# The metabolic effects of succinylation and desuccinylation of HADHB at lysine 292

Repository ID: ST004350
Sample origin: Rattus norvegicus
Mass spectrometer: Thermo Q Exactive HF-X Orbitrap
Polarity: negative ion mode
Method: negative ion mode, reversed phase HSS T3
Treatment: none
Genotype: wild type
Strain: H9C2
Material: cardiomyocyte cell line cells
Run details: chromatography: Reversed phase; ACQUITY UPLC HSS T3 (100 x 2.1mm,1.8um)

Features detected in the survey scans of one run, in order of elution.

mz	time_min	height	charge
458.0203	2.04	1.5e6	-
334.0203	2.04	1.5e6	-
330.1163	2.04	1.1e6	-
458.1786	2.04	8.7e5	-
269.2487	2.04	7.6e5	-
141.0910	2.04	6.0e5	-
420.0642	2.04	5.9e5	-
487.1684	2.04	5.3e5	-
292.0359	2.04	5.1e5	-
146.0809	2.05	5.7e6	-
396.0209	2.05	2.2e6	-
436.0373	2.05	8.6e5	-
281.0990	2.05	8.1e5	-
398.0172	2.05	6.8e5	-
245.1139	2.05	6.2e5	-
517.1536	2.05	6.0e5	-
384.0034	2.05	5.4e5	-
254.0955	2.05	5.0e5	-
278.0581	2.06	4.0e6	-
223.0184	2.06	3.3e6	-
382.1088	2.06	1.3e6	-
358.0643	2.06	8.5e5	-
282.0470	2.06	8.4e5	-
208.9301	2.06	7.3e5	-
252.4900	2.07	3.7e6	-
96.9757	2.07	1.4e6	-
336.0171	2.07	6.5e5	-
318.0283	2.07	6.2e5	-
258.9134	2.07	5.9e5	-
276.8841	2.07	5.0e5	-
169.0496	2.07	4.6e5	-
134.8641	2.08	8.6e5	-
142.0193	2.10	2.7e6	-
118.9682	2.10	2.7e6	-
308.9574	2.10	2.1e6	-
198.9748	2.10	1.0e6	-
80.9639	2.10	7.7e5	-
280.9791	2.10	7.0e5	-
298.9306	2.10	5.2e5	-
507.9912	2.11	5.2e5	-
305.0223	2.12	1.3e6	-
270.0882	2.12	8.8e5	-
132.8667	2.13	1.0e6	-
217.0024	2.13	8.2e5	-
180.0411	2.13	8.0e5	-
88.0110	2.13	5.8e5	-
234.8684	2.13	5.5e5	-
196.0471	2.13	5.3e5	-
141.0289	2.13	5.3e5	-
176.0376	2.15	2.3e6	-
253.1553	2.15	5.6e5	-
240.4842	2.15	5.3e5	-
390.1343	2.16	1.5e6	-
183.0040	2.16	6.0e5	-
127.0140	2.16	5.4e5	-
394.8449	2.16	5.1e5	-
132.0479	2.17	1.1e6	-
535.8716	2.17	7.0e5	-
158.0889	2.17	6.0e5	-
152.0011	2.17	5.2e5	-
94.9798	2.17	4.5e5	-
180.0154	2.18	1.9e6	-
343.0433	2.18	8.2e5	-
242.0794	2.18	7.9e5	-
181.0334	2.18	5.0e5	-
268.0833	2.18	4.7e5	-
372.1198	2.20	1.2e6	-
258.0436	2.20	1.1e6	-
357.0487	2.20	8.8e5	-
155.0455	2.20	7.6e5	-
158.1258	2.20	4.8e5	-
230.0955	2.21	1.8e6	-
326.0276	2.21	7.2e5	-
99.0190	2.21	5.3e5	-
211.1330	2.21	5.3e5	-
320.1268	2.22	9.0e5	-
154.0611	2.22	6.2e5	-
184.0610	2.22	5.9e5	-
190.0173	2.22	4.7e5	-
386.0318	2.23	1.9e6	-
403.9976	2.23	1.0e6	-
516.1891	2.23	8.7e5	-
164.1235	2.23	8.0e5	-
289.1096	2.23	6.4e5	-
183.1022	2.23	6.4e5	-
94.0287	2.23	4.6e5	-
120.0743	2.25	6.1e6	-
121.0808	2.25	5.6e6	-
197.0485	2.25	3.2e6	-
146.0902	2.25	2.0e6	-
665.2861	2.25	1.9e6	-
227.1398	2.25	1.3e6	-
494.1402	2.25	1.2e6	-
327.0662	2.25	1.0e6	-
448.0313	2.25	9.8e5	-
147.0963	2.25	8.4e5	-
388.1746	2.25	7.9e5	-
416.2270	2.25	7.7e5	-
297.2424	2.25	7.1e5	-
113.0595	2.25	6.9e5	-
